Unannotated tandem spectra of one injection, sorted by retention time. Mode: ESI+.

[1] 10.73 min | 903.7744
s, > 30 %:
604.5403	603.5371
m, 5–30 %:
886.7975	630.5562	629.5515	606.5560	605.5522	602.5250	601.5210	578.5243	577.5209	576.5090	369.3536
w, ≤ 5 %:
900.9238	868.7835	632.5703	575.5059	339.2907	265.2531

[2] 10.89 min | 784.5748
s, > 30 %:
784.5855	383.3679
m, 5–30 %:
730.6491	701.6198	184.0725
w, ≤ 5 %:
730.5359	713.6403	713.6026	701.5720	680.6332	385.3784	382.1505	301.2939	299.2771	273.2590	247.2464	243.2083	215.1825	175.1472	161.1336	147.1179

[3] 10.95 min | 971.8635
s, > 30 %:
971.8761	945.8657	935.8060
m, 5–30 %:
930.8492	646.5838
w, ≤ 5 %:
945.7977	935.8944	935.7204	928.8469	646.5635	632.6075	632.5631	631.5625	629.5601	617.5370	59.0627

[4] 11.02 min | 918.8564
s, > 30 %:
918.8473
m, 5–30 %:
892.8303	645.5814	621.5815	619.5643	617.5502	603.5318	575.5036
w, ≤ 5 %:
915.9030	901.8188	659.5937	647.5929	633.5767	631.5665	614.8982	613.8890	605.5499	593.5520	591.5336	589.5161	577.5186	561.4872

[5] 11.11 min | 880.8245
s, > 30 %:
880.8303	862.8163	607.5663	579.5350	565.5532
m, 5–30 %:
782.5682	593.5535	589.5545	575.4998	551.5022
w, ≤ 5 %:
845.8173	845.7921	761.5857	635.5925	617.5781	603.5320	591.5679	577.5202	563.5435	561.5276	523.4760	495.4438

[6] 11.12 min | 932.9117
s, > 30 %:
633.5822	603.5360
m, 5–30 %:
659.5989	635.5989	631.5671	605.5511	577.5201	575.5041
w, ≤ 5 %:
929.8727	915.8383	661.6128	265.2529

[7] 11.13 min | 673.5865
s, > 30 %:
673.5875	369.3526
m, 5–30 %:
666.6187	478.3884
w, ≤ 5 %:
614.1745	391.2806	370.3507	287.2768	273.2605	259.2451	257.2275	243.2116	233.2235	231.2108	229.1960	203.1796	175.1557	175.1465	161.1294	149.1322	147.1172	123.1166

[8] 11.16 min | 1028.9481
s, > 30 %:
1028.9600	1002.9423	635.9396
m, 5–30 %:
1003.0898	1002.8494	1002.7581	976.9471	976.8436	958.8834	958.8440	661.6147	659.5845	636.9451	634.9344	629.5499	88.1122
w, ≤ 5 %:
1002.8776	976.9077	761.0177	657.5792	631.5798	601.5187

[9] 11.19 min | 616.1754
s, > 30 %:
616.1763
m, 5–30 %:
557.1633	413.2658
w, ≤ 5 %:
614.2064	599.4371	498.1523	383.3675	383.3270	301.1631	301.1411	102.1282

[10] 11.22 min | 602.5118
s, > 30 %:
492.4045	475.3020
m, 5–30 %:
445.3655	427.3688	363.1715	311.0455	307.1086	88.1139
w, ≤ 5 %:
492.3191	492.2527	445.3879	289.2877	251.0490	233.1989	212.1184	211.2570	193.0822	167.1108

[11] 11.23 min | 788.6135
s, > 30 %:
788.6111	369.3524
m, 5–30 %:
656.6314	492.4057	184.0734
w, ≤ 5 %:
656.6042	656.5721	656.4897	656.3769	602.5258	591.3915	383.3712	327.0550	287.2708	259.2642	235.2477	215.1799	189.1650	186.0781	185.0764	161.1333	147.1196

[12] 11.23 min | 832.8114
s, > 30 %:
832.8128	788.6156	559.5460	535.5455
m, 5–30 %:
773.5100	656.6434	649.5097	561.5599	533.5312	369.3538	184.0739
w, ≤ 5 %:
830.1140	792.6875	788.6888	656.4854	656.4539	591.3862	589.5978	263.2399	257.2482	239.2370	185.0756

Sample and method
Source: Mus musculus
Preparation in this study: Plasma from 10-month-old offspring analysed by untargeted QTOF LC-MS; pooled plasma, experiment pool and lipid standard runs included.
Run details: treatment: maternal Western high-fat diet, no BPA; material: plasma; time: 10 months
Data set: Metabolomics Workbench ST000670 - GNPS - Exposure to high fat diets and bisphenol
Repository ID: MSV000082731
